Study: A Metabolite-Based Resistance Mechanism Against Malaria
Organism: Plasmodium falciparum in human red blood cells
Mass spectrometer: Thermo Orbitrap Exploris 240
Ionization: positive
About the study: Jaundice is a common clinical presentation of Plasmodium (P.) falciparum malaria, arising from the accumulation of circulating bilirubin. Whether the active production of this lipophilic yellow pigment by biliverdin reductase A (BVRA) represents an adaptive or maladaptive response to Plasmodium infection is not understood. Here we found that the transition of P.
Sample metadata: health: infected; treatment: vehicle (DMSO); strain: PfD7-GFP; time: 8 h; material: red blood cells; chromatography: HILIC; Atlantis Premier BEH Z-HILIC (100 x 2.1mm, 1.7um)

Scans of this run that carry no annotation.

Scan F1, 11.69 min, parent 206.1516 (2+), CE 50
56.0494:1 58.0651:25 59.0729:2 60.0807:8 70.0651:13 84.0807:26 85.0647:1 98.0961:2 126.0910:1 128.1067:3 130.0862:1 138.0913:4 143.1545:1 183.1491:2 183.6504:1 184.1571:6 195.1496:2 197.1458:1 206.1518:100 240.1704:2 241.1546:11 242.1579:1

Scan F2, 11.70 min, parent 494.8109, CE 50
87.1221:86 106.0439:93 110.8283:80 123.2952:81 157.3775:100 368.7092:77

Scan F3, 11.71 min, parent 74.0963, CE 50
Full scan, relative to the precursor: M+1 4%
46.0651:12 74.0964:100

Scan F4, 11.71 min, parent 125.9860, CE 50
49.1178:61 53.7043:57 108.0445:100 121.2508:65 123.3312:70

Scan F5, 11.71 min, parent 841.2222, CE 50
912.6061:100 919.0673:82

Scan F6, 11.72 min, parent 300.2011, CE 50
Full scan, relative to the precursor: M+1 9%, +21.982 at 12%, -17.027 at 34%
52.5459:88 78.0137:89 104.8562:88 142.2255:94 260.2856:100

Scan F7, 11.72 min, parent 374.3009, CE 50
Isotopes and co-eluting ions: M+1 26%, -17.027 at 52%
52.8868:93 83.2985:83 85.9527:81 116.4356:100 128.3555:89

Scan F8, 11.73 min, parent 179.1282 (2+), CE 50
58.0650:10 59.0728:9 60.0807:10 67.0541:21 70.0651:44 84.0807:100 85.0646:17 92.0781:31 95.0491:5 96.0810:9 97.0888:7 124.0755:12 141.1022:5 142.0860:5 147.6125:19 152.0705:33 169.0971:10 179.1287:26 183.1492:14 228.1708:36 229.1542:23 340.2203:13

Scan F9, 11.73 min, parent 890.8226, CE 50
561.7473:100

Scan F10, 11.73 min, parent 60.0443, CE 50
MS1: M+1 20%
42.0338:2 43.0178:38 45.6778:1 60.0443:100

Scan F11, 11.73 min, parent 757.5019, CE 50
110.0714:100 147.4575:54 149.6239:47 168.1442:49 228.4230:83

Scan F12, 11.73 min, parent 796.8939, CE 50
84.0808:99 95.0999:31 110.0714:100 120.0811:49 266.2955:33 269.2857:48 347.2312:31 459.6887:33 641.0013:37

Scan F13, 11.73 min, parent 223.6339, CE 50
70.0652:100 83.9500:29 84.0811:60 130.0358:32

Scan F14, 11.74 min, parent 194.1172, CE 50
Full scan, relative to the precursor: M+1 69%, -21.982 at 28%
58.0652:28 107.0495:27 135.0440:100 137.8289:8 194.1176:43

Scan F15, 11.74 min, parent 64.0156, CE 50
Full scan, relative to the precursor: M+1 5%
48.1777:100 56.0125:85

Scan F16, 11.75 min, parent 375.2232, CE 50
57.8316:100 68.7936:85 142.7682:92 148.0261:85 168.5379:84 286.5031:94 340.4202:85

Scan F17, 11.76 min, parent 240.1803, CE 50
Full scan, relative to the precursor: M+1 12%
51.7285:57 52.3008:60 58.0652:100 114.3161:55 156.9070:57

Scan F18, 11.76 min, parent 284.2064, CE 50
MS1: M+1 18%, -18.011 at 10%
66.3248:83 75.0690:93 179.7761:100 241.9276:81 260.0764:89

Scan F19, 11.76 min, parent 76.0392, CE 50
40.6571:77 41.4499:73 41.5459:65 55.5631:65 76.0394:100

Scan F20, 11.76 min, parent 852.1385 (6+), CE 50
728.6131:97 2128.1614:100

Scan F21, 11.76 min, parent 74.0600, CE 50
46.0651:100 74.0600:5

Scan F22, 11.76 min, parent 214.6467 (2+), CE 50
57.1161:34 62.4576:37 70.0653:100 84.0812:84 110.0953:44 151.9691:34 163.5641:35 228.1720:41 228.4330:38 238.9310:41 375.0785:44

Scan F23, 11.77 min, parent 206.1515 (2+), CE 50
58.0650:26 59.0730:2 60.0807:8 67.0542:1 70.0651:13 84.0807:26 85.0839:1 98.0964:2 128.1070:3 130.0864:1 138.0908:4 143.1541:1 144.1382:1 183.1488:2 184.1566:4 184.6581:1 195.1485:2 206.1518:100 240.1713:1 240.2071:1 241.1545:10 284.1977:1

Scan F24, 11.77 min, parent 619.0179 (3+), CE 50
169.8014:88 239.0256:77 255.8142:78 265.2498:78 370.2959:76 401.2577:78 415.5106:98 430.6327:81 454.7094:80 462.2781:76 470.9594:98 496.7757:79 501.6384:87 582.9875:77 794.1464:80 806.2884:76 844.5154:79 950.3892:86 1191.3483:100 1381.1943:77 1438.1881:81 1783.4921:82

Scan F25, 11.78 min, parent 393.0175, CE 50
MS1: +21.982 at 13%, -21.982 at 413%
61.0672:25 142.9479:49 181.0102:50 251.1674:29 256.9803:29 322.2533:100

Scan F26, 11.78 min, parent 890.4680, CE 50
573.0349:100

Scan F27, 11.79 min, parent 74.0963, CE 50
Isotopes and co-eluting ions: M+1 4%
46.0651:10 74.0964:100

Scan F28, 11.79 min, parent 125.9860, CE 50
108.0445:100

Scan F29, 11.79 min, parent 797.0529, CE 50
400.4700:95 411.3762:89 412.1861:80 449.4396:81 451.5321:82 468.2285:77 515.3149:89 528.2755:82 545.2142:84 596.8135:78 596.9755:75 602.4453:75 616.9263:79 652.4533:81 654.1550:86 654.3705:83 664.9164:87 685.7216:73 719.5478:100 730.4808:82 774.3254:90

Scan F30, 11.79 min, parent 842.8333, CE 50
108.9065:84 110.0713:100 112.0025:61 125.9092:65 175.0865:67 186.0245:61 234.9532:73 294.8731:64 338.7553:84 384.9017:60 393.4315:68 397.8653:63 398.4509:66 466.2172:62 510.1482:66 557.8136:60 558.0060:62 575.6803:67 601.8554:60 685.5796:60 727.9481:61 773.8076:66
